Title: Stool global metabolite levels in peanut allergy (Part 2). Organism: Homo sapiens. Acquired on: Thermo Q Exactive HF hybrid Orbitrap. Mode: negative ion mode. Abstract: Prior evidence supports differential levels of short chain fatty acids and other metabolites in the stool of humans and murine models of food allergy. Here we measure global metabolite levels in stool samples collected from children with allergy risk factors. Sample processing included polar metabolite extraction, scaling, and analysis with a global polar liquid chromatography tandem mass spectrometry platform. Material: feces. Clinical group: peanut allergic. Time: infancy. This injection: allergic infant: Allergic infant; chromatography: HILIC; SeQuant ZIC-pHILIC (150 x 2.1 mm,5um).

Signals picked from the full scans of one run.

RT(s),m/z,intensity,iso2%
552,228.0509,5.2e4,-
552,443.1780,4.9e4,-
552,325.0885,4.3e4,-
554,282.0840,5.7e4,-
554,221.0852,4.3e4,-
555,504.2200,3.0e5,-
555,290.0883,2.7e5,-
555,227.0228,2.5e5,-
555,262.0932,2.2e5,-
555,251.6060,1.1e5,-
555,392.1201,7.7e4,-
555,259.0723,5.6e4,-
555,74.9928,5.4e4,-
555,102.0188,4.8e4,-
555,421.1823,4.5e4,-
555,170.5791,4.2e4,-
555,317.1351,4.2e4,-
556,131.0454,3.4e5,-
556,114.0769,2.7e5,-
556,219.0506,2.6e5,-
556,306.1306,2.5e5,-
556,316.1148,2.4e5,-
556,178.0341,2.2e5,-
556,145.0612,2.1e5,-
556,116.0475,1.4e5,-
556,390.1520,1.3e5,-
556,357.0758,1.3e5,-
556,299.0996,1.1e5,-
556,242.1142,9.8e4,-
556,155.0013,8.4e4,-
556,215.0922,7.0e4,-
556,96.9765,5.6e4,-
556,237.0876,5.0e4,-
556,206.5900,4.8e4,-
556,147.0658,4.5e4,-
558,87.0076,1.6e5,-
558,370.1352,5.7e4,-
558,379.1104,4.3e4,-
560,259.1298,3.4e5,-
560,261.0550,3.3e5,-
560,165.0400,1.7e5,-
560,100.0394,1.5e5,-
560,398.1302,8.0e4,-
560,193.0347,7.5e4,-
560,159.0292,5.1e4,-
561,163.0605,1.2e5,-
561,277.0863,7.0e4,-
561,178.0430,6.0e4,-
561,373.1869,4.6e4,-
561,136.0873,4.6e4,-
561,201.0879,4.5e4,-
561,139.0869,4.3e4,-
563,180.0772,2.5e5,-
563,245.1140,1.9e5,-
563,216.0985,1.5e5,-
563,254.0781,1.2e5,-
563,116.0936,8.2e4,-
563,143.0399,7.3e4,-
563,188.0235,6.1e4,-
563,305.0990,5.9e4,-
563,113.0236,5.0e4,-
563,159.0291,4.3e4,-
563,199.0721,4.2e4,-
564,174.0402,3.7e5,-
564,317.0989,1.3e5,-
564,335.1459,1.2e5,-
564,154.0478,1.2e5,-
564,346.1618,1.0e5,-
564,176.0559,1.0e5,-
564,201.1239,9.4e4,-
564,170.0567,7.1e4,-
564,122.9750,6.7e4,-
564,131.0342,5.7e4,-
564,246.0981,5.1e4,-
564,299.0882,5.0e4,-
564,94.9630,4.7e4,-
564,179.0996,4.4e4,-
564,269.0991,4.4e4,-
564,392.1307,4.4e4,-
566,200.0671,1.7e5,-
566,214.0953,1.4e5,-
566,207.0506,7.9e4,-
566,330.1307,6.6e4,-
566,614.3403,5.5e4,-
566,123.9012,5.5e4,-
566,360.0929,4.9e4,-
566,275.0885,4.7e4,-
566,117.0183,4.6e4,-
566,145.0499,4.6e4,-
566,415.1834,4.2e4,-
567,120.0689,2.1e5,-
567,103.0391,1.5e5,-
567,115.0522,1.2e5,-
567,172.0461,1.1e5,-
567,100.0394,1.1e5,-
567,114.3447,9.3e4,-
567,246.0439,8.5e4,-
567,267.0720,8.4e4,-
567,143.0343,8.1e4,-
567,198.0376,8.0e4,-
567,90.0268,5.8e4,-
567,359.1571,5.8e4,-
567,146.0451,5.6e4,-
567,85.0283,5.2e4,-
567,209.0662,5.0e4,-
567,294.0730,4.3e4,-
567,256.0589,4.3e4,-
569,342.1305,2.6e5,-
569,133.0863,1.6e5,-
569,203.0921,1.4e5,-
569,87.0077,1.3e5,-
569,426.1728,1.3e5,-
569,161.0560,1.1e5,-
569,231.0617,1.1e5,-
569,259.1184,1.0e5,-
569,147.0293,9.7e4,-
569,113.7665,8.8e4,-
569,329.1104,8.4e4,-
569,583.2549,8.3e4,-
569,159.0405,7.9e4,-
569,144.0296,7.5e4,-
569,75.0440,6.2e4,-
569,90.0266,5.8e4,-
569,248.0774,5.5e4,-
569,75.0075,5.3e4,-
569,135.0442,4.9e4,-
569,439.1832,4.8e4,-
569,547.2263,4.3e4,-
571,214.0770,9.1e4,-
571,285.1091,7.1e4,-
571,142.0502,6.3e4,-
571,103.9980,6.3e4,-
571,180.1090,5.9e4,-
571,392.0869,5.7e4,-
571,301.1044,5.3e4,-
571,113.0235,4.6e4,-
572,114.0777,3.3e5,-
572,261.0726,2.5e5,-
572,316.1514,1.6e5,-
572,429.1624,1.2e5,-
572,151.0605,1.2e5,-
572,303.0833,5.9e4,-
572,221.0663,5.7e4,-
572,160.0609,5.6e4,-
572,156.0772,5.5e4,-
572,92.0207,4.9e4,-
572,301.1227,4.8e4,-
572,172.9923,4.8e4,-
572,189.0513,4.8e4,-
572,202.0829,4.3e4,-
573,175.0718,2.6e5,-
573,216.0332,2.6e5,-
573,582.2518,2.4e5,-
573,166.0537,2.0e5,-
573,202.0482,1.9e5,-
573,541.2263,1.4e5,-
573,522.1759,1.0e5,-
573,250.0930,9.6e4,-
573,120.0691,9.0e4,-
573,653.2888,6.4e4,-
573,91.0390,6.1e4,-
573,303.1197,5.8e4,-
573,340.1147,5.4e4,-
573,75.0076,5.1e4,-
573,89.0388,4.7e4,-
573,309.0220,4.7e4,-
573,204.0509,4.5e4,-
573,603.2522,4.3e4,-
575,115.0755,1.0e5,-
575,106.5314,8.0e4,-
575,180.1101,7.6e4,-
575,373.1728,7.3e4,-
575,143.1182,5.4e4,-
576,246.1093,1.5e5,-
576,300.1200,6.0e4,-
576,135.0572,5.7e4,-
576,131.0706,5.2e4,-
578,356.1198,1.2e5,-
578,315.2035,1.2e5,-
578,248.0596,1.1e5,-
578,74.9925,7.5e4,-
578,137.9858,7.0e4,-
578,129.0549,4.5e4,-
579,538.2156,2.2e5,-
579,115.0755,1.4e5,-
579,115.0391,6.2e4,-
579,372.2253,5.9e4,-
579,238.0718,5.9e4,-
579,260.0776,5.2e4,-
581,175.1023,9.4e4,-
581,268.6037,6.5e4,-
581,113.0235,6.1e4,-
581,203.0669,4.9e4,-
581,170.5609,4.8e4,-
582,100.0393,1.3e5,-
582,187.0608,1.2e5,-
582,95.9791,9.6e4,-
582,308.0988,8.1e4,-
582,296.0266,7.1e4,-
582,436.1574,6.8e4,-
